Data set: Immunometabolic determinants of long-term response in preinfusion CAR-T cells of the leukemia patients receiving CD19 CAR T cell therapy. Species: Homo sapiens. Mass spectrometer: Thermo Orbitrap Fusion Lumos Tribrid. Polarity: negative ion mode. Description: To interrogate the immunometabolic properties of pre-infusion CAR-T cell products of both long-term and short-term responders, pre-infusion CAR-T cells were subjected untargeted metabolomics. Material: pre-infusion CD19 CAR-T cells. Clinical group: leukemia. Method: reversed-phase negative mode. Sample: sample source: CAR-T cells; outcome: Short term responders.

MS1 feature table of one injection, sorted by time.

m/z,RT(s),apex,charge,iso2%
335.8878,26,5.6e4,-,-
511.7923,27,6.2e4,-,-
156.8951,27,8.9e4,-,-
118.9270,28,1.2e5,-,-
187.8892,28,6.6e4,-,-
164.8958,28,6.4e4,-,-
162.8937,28,1.8e5,-,-
348.8595,28,1.4e5,-,-
161.8942,28,6.8e4,-,-
274.8589,29,1.1e5,-,-
143.0352,29,5.2e4,-,-
496.7893,30,1.0e5,-,-
465.7871,31,6.2e4,-,-
207.0505,31,6.9e4,-,-
123.9466,32,3.5e5,-,-
160.8929,32,1.1e5,-,-
188.8881,32,6.8e4,-,-
198.9376,33,1.3e5,-,-
229.8745,33,6.4e4,-,-
190.8888,33,1.0e5,-,-
158.8933,34,6.3e4,-,-
118.9270,35,1.5e5,1,-
205.9352,35,1.4e5,-,-
257.9137,35,9.1e4,-,-
311.8521,35,1.1e5,-,-
424.1144,35,7.3e4,-,-
434.1429,35,6.2e4,-,-
377.8442,35,6.2e4,-,-
202.1087,35,5.5e4,-,-
492.7713,35,5.3e4,-,-
285.9087,36,1.2e5,-,-
308.8569,36,5.2e4,-,-
197.9034,36,2.9e5,-,-
217.8656,36,2.5e5,-,-
127.8704,36,8.2e4,-,-
566.7716,36,6.2e4,-,-
304.8696,37,7.3e4,-,-
223.9020,37,7.2e4,-,-
227.8945,37,3.6e5,-,-
143.9357,37,9.0e4,-,-
615.7118,37,8.7e4,-,-
502.7806,37,6.6e4,-,-
416.8470,37,6.1e4,-,-
660.7097,37,5.4e4,-,-
215.8685,38,4.3e5,-,-
239.9031,38,2.6e5,-,-
469.7813,38,2.3e5,-,-
202.0993,38,1.7e5,-,-
199.9005,38,1.1e5,-,-
407.7815,38,1.1e5,-,-
157.8633,38,9.4e4,-,-
353.8559,38,9.4e4,-,-
122.8943,38,6.6e4,-,-
233.9309,39,3.6e5,-,-
192.9292,39,2.2e5,-,-
350.8585,39,1.3e5,-,-
209.9267,40,1.3e5,-,-
224.9214,40,8.3e4,-,-
208.9344,40,7.1e4,-,-
309.8567,40,2.9e5,-,-
500.7848,40,1.9e5,-,-
237.9306,40,9.8e4,-,-
242.8875,40,9.7e4,-,-
163.9416,40,8.4e4,-,-
342.8250,40,8.0e4,-,-
395.7809,40,6.7e4,-,-
118.9329,40,5.2e4,-,-
135.9021,41,3.0e5,-,-
252.9163,41,2.9e5,-,-
236.9290,41,2.6e5,-,-
114.9342,41,2.5e5,-,-
137.8992,41,9.1e4,-,-
324.8588,41,6.6e4,-,-
101.9412,41,1.5e5,-,-
356.8307,41,8.7e4,-,-
257.8568,41,8.2e4,-,-
262.8512,41,6.3e4,-,-
420.8413,42,2.5e5,1,-
125.8733,42,1.4e5,-,-
207.8364,42,1.1e5,-,-
205.8390,42,8.7e4,-,-
380.8851,42,6.2e4,-,-
174.8640,42,5.7e4,-,-
159.8604,42,5.6e4,-,-
378.7786,43,1.5e5,-,-
216.8537,43,1.2e5,-,-
278.8533,43,9.8e4,-,-
173.8716,43,5.3e4,-,-
118.9270,43,1.8e5,-,-
259.8560,43,6.4e4,-,-
482.8116,44,1.0e5,-,-
437.8139,45,7.1e4,-,-
116.9332,45,5.3e4,-,-
202.0549,45,1.7e5,-,-
202.4765,45,9.0e4,-,-
450.8406,45,7.0e4,-,-
147.9471,45,6.7e4,-,-
422.8864,45,6.0e4,-,-
320.8867,46,2.2e5,-,-
421.8373,46,2.1e5,-,-
423.8368,46,1.2e5,1,-
231.9095,46,8.1e4,-,-
467.8356,46,6.9e4,-,-
265.8774,46,6.5e4,-,-
405.8641,47,2.9e5,-,-
100.9337,47,2.3e5,-,-
434.8671,47,1.6e5,1,-
134.8948,47,1.2e5,-,-
175.9598,47,8.8e4,-,-
322.8869,47,7.2e4,-,-
294.8802,47,6.4e4,-,-
201.9987,47,5.7e4,-,-
548.8481,47,5.5e4,-,-
112.9994,47,3.6e5,-,-
418.8911,47,2.1e5,1,67
184.9036,47,9.7e4,-,-
156.9632,47,8.0e4,-,-
375.8314,47,7.1e4,-,-
114.9887,47,5.8e4,-,-
361.8909,47,5.3e4,-,-
386.9396,48,4.0e5,1,47
144.9236,48,3.7e5,1,-
230.9090,48,3.3e5,-,-
146.9614,48,2.6e5,-,-
132.9236,48,2.4e5,-,-
289.9492,48,2.1e5,-,-
148.9500,48,1.6e5,-,-
317.9173,48,1.4e5,1,24
175.9689,48,1.3e5,1,-
308.9054,48,1.3e5,-,-
519.8444,48,1.1e5,1,45
535.8188,48,1.1e5,-,-
516.8972,48,1.1e5,-,-
262.9302,48,9.4e4,1,51
298.8840,48,9.2e4,-,-
290.9492,48,8.2e4,-,-
150.9471,48,8.1e4,-,-
537.8170,48,6.7e4,1,38
314.8615,48,6.6e4,-,-
231.9166,48,6.4e4,-,-
116.9212,48,6.4e4,-,-
551.7949,48,6.3e4,-,-
291.9470,48,6.1e4,-,-
517.8986,48,6.0e4,-,-
164.9276,48,6.0e4,-,-
289.9224,48,5.5e4,-,-
302.9137,48,5.3e4,-,-
344.8903,48,5.3e4,-,-
305.9267,48,5.1e4,-,-
466.8341,48,3.0e5,-,-
246.8865,48,1.6e5,-,-
503.8671,48,1.4e5,1,47
291.8838,48,1.1e5,-,-
246.9598,48,9.7e4,-,-
273.9109,48,9.0e4,-,-
436.8667,48,8.5e4,-,-
347.8366,48,8.0e4,-,-
119.9077,48,7.2e4,-,-
406.8659,48,6.6e4,-,-
244.9640,48,6.1e4,-,-
534.8703,48,5.7e4,-,-
102.9888,49,1.3e5,-,-
534.8217,49,6.1e4,-,-
587.8320,49,5.1e4,-,-
343.8938,49,3.8e5,-,-
112.9994,49,3.6e5,-,-
356.9242,49,2.1e5,-,-
340.9466,49,2.0e5,-,-
457.8743,49,2.0e5,1,-
473.8514,49,1.2e5,-,-
489.8248,49,1.1e5,-,-
372.8974,49,9.3e4,-,-
375.8440,49,8.5e4,-,-
486.8810,49,7.7e4,-,-
252.8909,49,7.2e4,-,-
298.8965,49,7.1e4,-,-
359.8717,49,6.4e4,-,-
374.8966,49,5.7e4,-,-
411.8816,50,4.1e5,-,-
479.8689,50,2.3e5,-,-
303.9131,50,1.3e5,-,-
299.9195,50,1.1e5,-,-
329.8388,50,9.5e4,-,-
310.9315,50,3.5e5,-,-
184.9166,50,2.1e5,-,-
258.9160,50,2.0e5,-,-
328.9045,50,1.9e5,-,-
367.9069,50,1.4e5,-,-
435.8946,50,1.1e5,-,-
575.8641,51,4.0e5,-,-
786.8441,51,4.0e5,-,-
643.8521,51,3.9e5,-,-
396.8919,51,3.9e5,-,-
410.8611,51,3.7e5,-,-
711.8392,51,3.6e5,-,-
326.9039,51,3.6e5,-,-
838.8540,51,3.5e5,-,-
501.8636,51,3.4e5,-,-
598.8546,51,3.4e5,-,-
530.8668,51,3.4e5,-,-
666.8423,51,3.3e5,-,-
462.8793,51,3.3e5,-,-
779.8249,51,2.7e5,-,-
906.8420,51,2.6e5,-,-
433.8760,51,2.6e5,-,-
569.8515,51,2.1e5,-,-
274.8858,51,2.1e5,-,-
668.8432,51,1.8e5,-,-
200.9672,51,1.7e5,-,-
532.8677,51,1.7e5,-,-
802.8165,51,1.7e5,-,-
464.8794,51,1.6e5,-,-
398.8876,51,1.3e5,-,-
122.0249,51,1.2e5,-,-
342.8734,52,4.1e5,-,-
478.8486,52,3.9e5,-,-
789.8524,52,3.8e5,-,-
883.8460,52,3.8e5,-,-
781.8647,52,3.7e5,-,-
747.8709,52,3.5e5,2,-
857.8399,52,3.4e5,-,-
849.8519,52,3.4e5,-,-
917.8393,52,3.3e5,-,-
734.8295,52,3.2e5,-,-
823.8461,52,3.2e5,-,-
546.8367,52,3.2e5,-,-
755.8585,52,3.1e5,-,-
713.8773,52,3.0e5,2,-
951.8341,52,2.9e5,-,-
721.8651,52,2.5e5,-,-
985.8275,52,2.5e5,-,-
614.8240,52,2.4e5,-,-
816.3602,52,2.3e5,2,-
637.8386,52,2.3e5,-,-
954.7618,52,2.2e5,-,-
1095.7969,52,2.2e5,-,-
797.8399,52,2.2e5,-,-
922.3199,52,2.1e5,2,-
687.8717,52,2.1e5,-,-
763.8455,52,2.0e5,-,-
974.8293,52,2.0e5,-,-
682.8119,52,1.9e5,-,-
1053.8159,52,1.9e5,-,-
750.7998,52,1.7e5,-,-
886.7747,52,1.7e5,-,-
805.8244,52,1.6e5,-,-
1126.7827,52,1.3e5,-,-
854.3318,52,3.1e5,2,-
891.8341,52,2.7e5,-,-
925.8271,52,2.6e5,-,-
865.8287,52,2.6e5,-,-
820.3383,52,2.4e5,-,-
737.8371,52,2.3e5,-,-
201.6802,52,2.2e5,-,-
993.8153,52,2.1e5,-,-
771.8301,52,1.9e5,-,-
967.8081,52,1.7e5,-,-
831.8338,52,1.7e5,-,-
703.8435,52,1.3e5,-,-
858.3399,52,1.3e5,-,-
1001.8026,53,2.4e5,-,-
1058.2944,53,1.6e5,-,-
1223.7851,53,3.0e5,-,-
888.3265,53,2.3e5,-,-
1024.3017,53,1.4e5,-,-
202.1151,54,3.3e5,-,-
1098.4588,54,1.7e5,-,-
1177.7674,54,1.6e5,-,-
1387.7433,54,4.2e5,-,-
1480.7249,54,4.2e5,-,-
1042.4852,54,4.1e5,-,-
1446.7299,54,4.0e5,-,-
1093.1328,54,3.8e5,-,-
843.3318,54,3.4e5,2,-
1296.7625,54,3.3e5,-,-
1088.1433,54,3.3e5,-,-
1345.2520,54,3.3e5,-,-
1161.4558,54,3.3e5,-,-
974.4969,54,3.0e5,-,-
945.3138,54,3.0e5,2,-
623.3942,54,2.8e5,-,-
1042.8188,54,2.7e5,-,-
1115.2833,54,2.7e5,-,-
201.9070,54,2.6e5,-,-
470.8963,54,2.5e5,-,-
911.3193,54,2.4e5,-,-
382.9203,54,2.3e5,-,-
756.8225,55,4.3e5,-,-
1314.1000,55,4.3e5,-,-
688.8347,55,3.9e5,-,-
552.8594,55,3.6e5,-,-
824.8098,55,3.0e5,-,-
892.7950,55,2.6e5,-,-
1342.4218,55,2.1e5,-,-
280.8748,57,4.1e5,-,-
492.7281,58,4.3e5,-,-
466.7320,58,3.7e5,-,-
282.8717,58,3.6e5,-,-
338.8334,58,2.8e5,-,-
424.7197,58,4.2e5,-,-
416.7815,58,4.2e5,-,-
592.7023,58,3.8e5,-,-
434.7694,58,3.8e5,-,-
436.7659,58,3.7e5,-,-
554.6809,58,3.6e5,-,-
488.7176,58,3.6e5,-,-
471.7202,58,3.6e5,-,-
550.6872,58,3.5e5,-,-
488.6665,58,3.5e5,-,-
238.8637,58,3.3e5,-,-
356.7781,58,3.0e5,-,-
274.7928,58,3.0e5,-,-
592.6544,58,3.0e5,-,-
370.7551,58,2.9e5,-,-
353.0097,58,2.8e5,-,-
650.6131,58,2.8e5,-,-
404.7347,59,4.3e5,-,-
452.7585,59,4.0e5,-,-
448.7165,59,3.7e5,-,-
508.7195,59,3.7e5,-,-
140.0123,59,3.5e5,-,-
181.9667,59,3.3e5,-,-
296.8699,59,3.0e5,-,-
108.9023,59,2.9e5,-,-
650.6619,59,2.7e5,-,-
288.8174,59,2.6e5,-,-
110.8994,59,2.4e5,-,-
506.7226,59,2.2e5,-,-
197.9721,59,2.1e5,-,-
532.7465,60,4.1e5,-,-
278.8592,60,4.1e5,-,-
357.0516,60,4.1e5,-,-
454.8043,60,4.0e5,-,-
476.7853,60,3.5e5,-,-
214.0493,60,3.4e5,-,-
170.9029,60,3.2e5,-,-
250.8614,60,3.0e5,-,-
406.7796,60,2.6e5,-,-
258.8744,60,2.5e5,-,-
512.7617,60,2.5e5,-,-
348.8207,60,2.3e5,-,-
170.8488,60,1.8e5,-,-
243.9668,60,1.8e5,-,-
132.0308,60,1.8e5,-,-
314.8363,60,1.7e5,-,-
396.8451,60,4.3e5,-,-
416.8293,60,4.1e5,-,-
168.0438,60,2.8e5,-,-
536.7887,60,2.7e5,-,-
510.7648,60,2.0e5,-,-
594.7479,60,1.8e5,-,-
656.7489,60,9.3e4,-,-
538.7862,60,7.8e4,-,-
340.8596,60,7.8e4,-,-
203.7984,61,4.2e5,-,-
478.8297,61,3.2e5,-,-
204.0040,61,3.0e5,-,-
514.8066,61,2.5e5,-,-
252.9062,61,2.2e5,-,-
225.9875,61,2.0e5,-,-
168.0285,61,1.5e5,-,-
410.8214,61,1.4e5,-,-
345.9470,61,1.3e5,-,-
316.9822,61,1.1e5,-,-
286.9717,61,1.1e5,-,-
358.8710,61,8.8e4,-,-
516.8036,61,8.3e4,-,-
211.8061,61,4.2e5,-,-
175.8405,61,4.0e5,-,-
266.0058,61,3.5e5,-,-
181.8399,61,3.2e5,-,-
576.8073,61,2.9e5,-,-
151.0714,61,2.2e5,-,-
696.7670,61,1.9e5,-,-
159.8795,61,1.5e5,-,-
650.9416,61,1.4e5,-,-
598.7898,61,1.4e5,-,-
407.9468,61,1.4e5,-,-
287.9875,61,1.3e5,-,-
652.9394,61,1.2e5,-,-
634.7666,61,9.4e4,-,-
378.9831,61,8.5e4,-,-
294.0700,61,8.1e4,-,-
734.9237,61,8.1e4,-,-
196.9520,61,7.6e4,-,-
102.0564,61,7.4e4,-,-
175.8504,61,6.8e4,-,-
128.0359,62,4.1e5,-,-
292.0735,62,2.6e5,-,-
530.9819,62,2.5e5,1,90
554.8250,62,2.4e5,-,-
199.7983,62,2.1e5,-,-
738.9655,62,1.8e5,-,-
676.9651,62,1.6e5,-,-
712.9418,62,1.4e5,-,-
221.0533,62,1.4e5,-,-
177.8377,62,1.4e5,-,-
674.7850,62,1.3e5,-,-
117.9291,62,1.3e5,-,-
210.8089,62,1.2e5,-,-
